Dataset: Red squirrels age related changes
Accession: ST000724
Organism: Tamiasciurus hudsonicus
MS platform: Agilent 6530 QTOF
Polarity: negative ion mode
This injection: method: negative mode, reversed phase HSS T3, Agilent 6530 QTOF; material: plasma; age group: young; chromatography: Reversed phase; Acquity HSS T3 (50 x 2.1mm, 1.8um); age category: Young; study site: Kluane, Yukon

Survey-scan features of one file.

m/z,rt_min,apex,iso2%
232.915,6.39,8.5e2,-
136.862,6.41,9.3e2,-
219.846,6.42,8.4e2,-
135.045,6.43,8.8e2,-
146.936,6.45,8.1e2,-
164.927,6.46,1.9e3,-
429.117,6.50,2.9e3,-
419.087,6.50,1.5e3,-
131.070,6.56,1.6e3,-
259.817,6.61,7.9e2,-
166.924,6.66,8.0e2,-
165.055,6.66,1.6e3,-
187.051,6.68,1.1e3,-
113.989,6.70,8.1e2,-
283.133,6.73,2.8e3,-
381.111,6.73,2.8e3,41
403.095,6.73,1.6e3,-
413.122,6.74,2.3e3,-
239.144,6.75,1.2e3,-
361.129,6.77,1.1e3,-
146.936,6.86,9.0e2,-
151.040,6.87,8.5e2,-
209.834,6.90,8.6e2,-
273.134,6.95,1.6e3,-
242.943,6.95,1.5e3,-
219.846,6.98,1.0e3,-
371.138,7.00,3.0e3,-
257.819,7.00,2.7e3,-
205.839,7.00,2.7e3,-
255.822,7.01,3.0e3,-
361.109,7.01,1.0e3,-
207.054,7.01,1.0e3,-
439.124,7.01,9.7e2,-
164.835,7.01,9.7e2,-
221.843,7.01,8.1e2,-
215.868,7.01,8.1e2,-
179.049,7.01,2.4e3,-
259.816,7.01,9.2e2,-
256.954,7.01,7.9e2,-
209.833,7.02,8.1e2,-
299.091,7.03,3.0e3,-
248.961,7.06,1.0e3,-
221.946,7.09,7.9e2,-
146.937,7.11,8.5e2,-
161.045,7.14,1.3e3,-
248.960,7.18,9.4e2,-
166.924,7.18,8.5e2,-
138.018,7.20,8.2e2,-
165.056,7.24,1.3e3,-
190.928,7.26,1.8e3,-
92.928,7.31,1.2e3,-
209.834,7.31,8.5e2,-
207.836,7.32,2.5e3,-
269.079,7.35,2.5e3,-
179.050,7.36,1.6e3,-
345.135,7.36,1.0e3,-
259.817,7.43,8.8e2,-
161.044,7.45,1.0e3,-
256.954,7.45,9.6e2,-
259.816,7.45,8.7e2,-
235.925,7.48,9.2e2,-
363.131,7.49,2.5e3,-
215.868,7.49,8.2e2,-
178.977,7.51,2.8e3,-
179.036,7.52,3.8e3,-
403.093,7.55,3.4e3,39
435.103,7.55,1.6e3,-
425.075,7.55,1.3e3,-
713.258,7.55,9.8e2,-
160.841,7.56,3.7e3,-
429.088,7.56,1.3e3,-
164.836,7.56,1.3e3,-
219.846,7.56,8.0e2,-
189.032,7.59,1.1e3,-
233.066,7.61,1.0e3,-
205.069,7.61,8.0e2,-
208.060,7.62,2.1e3,-
250.010,7.65,2.6e3,-
121.042,7.65,2.1e3,-
233.020,7.66,3.7e3,-
137.037,7.66,8.0e2,-
181.016,7.79,1.8e3,-
144.045,7.80,1.6e3,-
136.863,7.81,9.0e2,-
179.055,7.81,8.6e2,-
161.045,7.81,1.5e3,-
186.115,7.86,8.0e2,-
186.112,7.86,1.3e3,-
267.846,7.86,8.5e2,-
209.832,7.89,8.2e2,-
179.054,7.92,9.6e2,-
224.055,7.93,1.1e3,-
248.962,7.93,9.5e2,-
207.930,7.96,1.3e3,-
256.957,7.96,7.9e2,-
209.835,8.01,8.1e2,-
265.851,8.06,9.2e2,-
219.849,8.07,8.6e2,-
197.025,8.09,9.8e2,-
209.832,8.12,8.9e2,-
257.819,8.16,1.9e3,-
209.835,8.25,8.6e2,-
146.937,8.27,8.6e2,-
206.973,8.28,9.3e2,-
132.867,8.30,1.9e3,-
207.051,8.32,1.1e3,-
180.973,8.35,2.1e3,-
137.025,8.40,2.3e3,-
957.970,8.42,1.1e3,-
173.081,8.45,3.7e3,-
256.955,8.45,9.7e2,-
242.943,8.46,1.5e3,-
982.991,8.47,8.7e2,-
146.937,8.47,7.9e2,-
102.957,8.50,1.7e3,-
221.946,8.52,1.1e3,-
265.850,8.53,9.6e2,-
219.846,8.57,1.1e3,-
171.065,8.57,2.4e3,-
471.076,8.60,2.4e3,-
549.092,8.60,8.8e2,-
405.091,8.61,3.6e3,-
413.301,8.61,1.1e3,-
773.217,8.61,9.9e2,-
441.122,8.62,1.6e3,-
491.061,8.62,1.4e3,-
476.093,8.62,1.2e3,-
843.213,8.62,1.1e3,-
780.243,8.62,9.7e2,-
479.113,8.62,1.3e3,-
195.810,8.62,9.8e2,-
783.179,8.63,1.6e3,-
755.245,8.63,1.3e3,-
392.144,8.63,1.2e3,-
503.981,8.63,1.0e3,-
443.105,8.64,1.8e3,-
445.060,8.64,1.7e3,-
729.229,8.65,1.4e3,-
511.971,8.65,8.9e2,-
221.133,8.66,3.7e3,-
471.008,8.66,3.4e3,73
283.133,8.66,2.9e3,-
347.307,8.66,1.8e3,-
729.236,8.66,1.5e3,31
790.192,8.66,9.7e2,-
301.144,8.66,8.7e2,-
457.120,8.66,7.9e2,-
775.226,8.67,3.5e3,-
408.130,8.67,2.3e3,-
814.150,8.67,1.1e3,-
857.226,8.67,1.0e3,-
327.121,8.67,8.3e2,-
443.109,8.67,1.5e3,-
791.199,8.67,1.4e3,-
383.281,8.67,1.3e3,-
894.311,8.67,1.2e3,-
832.218,8.67,9.9e2,-
776.229,8.69,1.8e3,-
779.247,8.69,1.6e3,-
197.807,8.69,1.1e3,-
565.988,8.70,1.5e3,68
876.151,8.70,8.2e2,53
771.217,8.71,2.3e3,-
543.080,8.73,1.3e3,-
549.095,8.73,9.5e2,-
461.053,8.75,9.2e2,-
146.937,8.77,7.9e2,-
311.093,8.81,1.6e3,-
207.050,8.84,9.3e2,-
207.930,8.86,1.2e3,-
151.040,8.88,1.1e3,-
217.108,8.90,1.5e3,-
219.847,8.90,8.6e2,-
265.850,8.90,8.1e2,-
134.865,8.92,2.0e3,-
143.071,8.92,1.1e3,-
92.928,8.92,8.2e2,-
235.926,8.95,1.0e3,-
206.972,8.97,8.9e2,-
255.822,8.99,1.9e3,-
259.815,9.00,9.8e2,-
146.937,9.02,8.0e2,-
545.096,9.06,1.2e3,-
393.155,9.06,1.0e3,-
443.138,9.06,8.1e2,-
473.093,9.07,2.6e3,40
477.108,9.07,2.3e3,-
473.023,9.07,2.1e3,69
348.318,9.07,1.8e3,-
507.992,9.07,1.7e3,94
775.248,9.07,1.6e3,39
820.173,9.07,9.2e2,-
483.124,9.07,3.7e3,-
463.068,9.07,1.0e3,-
493.078,9.07,8.6e2,-
467.080,9.08,8.1e2,-
136.862,9.17,8.8e2,-
146.936,9.21,8.5e2,-
259.049,9.22,2.9e3,-
215.868,9.25,8.0e2,-
242.946,9.27,1.1e3,-
315.097,9.27,9.1e2,-
363.182,9.28,1.4e3,-
179.038,9.30,2.9e3,-
207.931,9.32,1.1e3,-
146.937,9.32,9.0e2,-
235.927,9.33,7.9e2,-
94.925,9.38,7.9e2,-
345.132,9.39,1.1e3,-
221.946,9.40,1.3e3,-
248.961,9.45,1.1e3,-
213.069,9.46,1.4e3,-
349.107,9.46,8.8e2,-
248.962,9.52,8.5e2,-
235.925,9.54,1.1e3,-
315.102,9.56,9.3e2,-
164.836,9.56,8.0e2,-
345.135,9.57,2.4e3,-
207.050,9.58,9.8e2,-
256.954,9.58,8.9e2,-
207.928,9.59,1.2e3,-
221.844,9.62,7.9e2,-
130.960,9.70,8.2e2,-
217.865,9.71,8.2e2,-
189.113,9.77,1.1e3,-
265.851,9.78,1.0e3,-
217.864,9.82,8.2e2,-
956.970,9.84,8.5e2,-
221.945,9.87,1.1e3,-
303.065,9.88,9.3e2,-
256.954,9.89,8.5e2,-
207.931,9.92,1.4e3,-
191.048,9.92,3.4e3,-
130.960,9.94,9.3e2,-
238.072,9.97,2.3e3,-
242.944,9.97,1.7e3,-
421.164,10.01,1.0e3,-
209.834,10.05,1.0e3,-
302.080,10.14,1.2e3,-
248.961,10.15,1.1e3,-
189.112,10.20,1.2e3,-
146.937,10.22,9.5e2,-
248.962,10.22,1.0e3,-
235.925,10.23,1.1e3,-
143.107,10.23,9.1e2,-
449.112,10.26,1.4e3,-
164.836,10.26,9.6e2,-
221.843,10.28,8.7e2,-
302.080,10.29,1.1e3,-
256.957,10.30,8.3e2,-
145.086,10.32,1.4e3,-
130.957,10.34,9.7e2,-
235.925,10.35,9.4e2,-
248.960,10.38,1.1e3,-
267.848,10.42,9.0e2,-
206.972,10.43,9.2e2,-
119.947,10.43,8.8e2,-
217.864,10.46,8.6e2,-
242.944,10.47,1.4e3,-
92.928,10.48,1.0e3,-
267.847,10.53,8.5e2,-
210.040,10.56,1.1e3,-
238.072,10.57,3.6e3,-
146.940,10.57,8.3e2,-
130.954,10.63,1.2e3,-
207.932,10.70,1.3e3,-
203.048,10.70,1.0e3,-
146.936,10.71,9.1e2,-
235.925,10.73,1.1e3,-
254.067,10.76,1.3e3,-
265.851,10.79,1.4e3,-
146.938,10.79,1.2e3,-
317.114,10.81,8.0e2,-
487.305,10.82,1.9e3,38
209.834,10.82,1.3e3,-
313.129,10.86,3.5e3,-
130.957,10.86,8.8e2,-
363.182,10.88,1.3e3,-
256.954,10.89,8.0e2,-
267.847,10.91,8.8e2,-
221.843,10.93,9.6e2,-
219.847,10.96,1.7e3,-
242.944,10.96,1.4e3,-
256.954,10.98,9.0e2,-
170.870,10.98,7.9e2,-
130.952,11.00,1.1e3,-
362.102,11.01,9.5e2,-
207.051,11.08,9.7e2,-
136.862,11.12,9.2e2,-
259.816,11.16,1.2e3,-
219.845,11.17,1.2e3,-
209.832,11.17,1.1e3,-
185.083,11.18,1.4e3,-
130.954,11.23,8.5e2,-
317.116,11.24,1.0e3,-
146.936,11.24,8.3e2,-
171.102,11.25,2.4e3,-
242.945,11.33,1.7e3,-
267.848,11.33,8.6e2,-
164.836,11.35,9.6e2,-
130.959,11.38,8.1e2,-
235.925,11.41,1.2e3,-
265.849,11.41,9.9e2,-
206.973,11.48,8.4e2,-
207.931,11.51,1.5e3,-
166.924,11.58,8.7e2,-
130.955,11.63,9.5e2,-
207.929,11.63,1.4e3,-
207.050,11.65,9.8e2,-
982.991,11.70,1.1e3,-
219.847,11.73,1.5e3,-
256.954,11.73,8.2e2,-
235.924,11.76,1.0e3,-
505.135,11.76,8.0e2,-
130.952,11.78,1.2e3,-
140.986,11.83,3.8e3,-
170.870,11.83,8.6e2,-
206.972,11.85,8.7e2,-
225.112,11.91,1.2e3,-
159.102,11.92,1.9e3,-
61.989,11.94,8.5e2,-
255.115,11.98,1.1e3,-
267.848,11.98,9.8e2,-
359.124,12.03,2.2e3,-
359.127,12.04,1.9e3,-
161.045,12.04,1.4e3,-
146.942,12.07,1.1e3,-
267.851,12.07,8.1e2,-
215.868,12.08,1.3e3,-
361.165,12.09,1.1e3,-
248.961,12.10,1.2e3,-
383.129,12.11,9.1e2,-
271.835,12.13,1.0e3,-
256.955,12.18,9.1e2,-
146.937,12.19,1.1e3,-
217.865,12.23,9.6e2,-
255.114,12.28,2.2e3,-
265.854,12.28,9.4e2,-
146.936,12.28,8.0e2,-
331.130,12.30,1.8e3,-
221.843,12.31,1.1e3,-
130.951,12.37,1.2e3,-
136.862,12.38,8.9e2,-
225.111,12.39,9.0e2,-
248.959,12.42,1.1e3,-
146.943,12.43,1.1e3,-
341.124,12.43,1.4e3,-
331.097,12.44,1.1e3,-
179.056,12.44,8.5e2,-
171.102,12.45,1.1e3,-
214.142,12.46,8.8e2,-
248.961,12.47,1.2e3,-
178.977,12.48,2.5e3,-
242.944,12.48,1.7e3,-
206.972,12.51,9.5e2,-
130.949,12.54,1.3e3,-
239.096,12.55,8.8e2,-
207.049,12.55,8.6e2,-
219.846,12.58,1.8e3,-
146.935,12.58,9.1e2,-
207.051,12.60,9.1e2,-
130.953,12.63,1.5e3,-
171.102,12.63,1.1e3,-
243.122,12.63,7.9e2,-
303.041,12.68,1.4e3,-
179.053,12.74,8.1e2,-
269.838,12.74,7.9e2,-
130.948,12.77,1.6e3,-
235.925,12.78,1.2e3,-
190.928,12.79,2.1e3,-
146.937,12.81,9.8e2,-
239.903,12.85,8.5e2,-
219.846,12.88,2.0e3,-
371.134,12.89,9.8e2,-
130.952,12.91,1.1e3,-
146.942,12.92,1.2e3,-
173.099,12.92,1.0e3,-
157.086,12.94,1.1e3,-
173.117,12.99,1.1e3,-
256.955,13.06,9.0e2,-
232.915,13.07,8.4e2,-
219.848,13.08,1.4e3,-
236.096,13.08,1.3e3,-
371.135,13.10,8.1e2,-
207.051,13.10,7.9e2,-
170.870,13.11,9.5e2,-
207.836,13.14,3.8e3,-
206.973,13.15,9.7e2,-
331.154,13.16,2.0e3,-
207.928,13.16,1.3e3,-
201.113,13.17,1.6e3,-
104.954,13.19,8.5e2,-
209.834,13.21,1.6e3,-
146.939,13.23,1.2e3,-
130.950,13.24,1.4e3,-
164.835,13.24,8.6e2,-
134.866,13.24,2.0e3,-
256.955,13.26,8.5e2,-
159.103,13.29,1.1e3,-
219.846,13.32,1.7e3,-
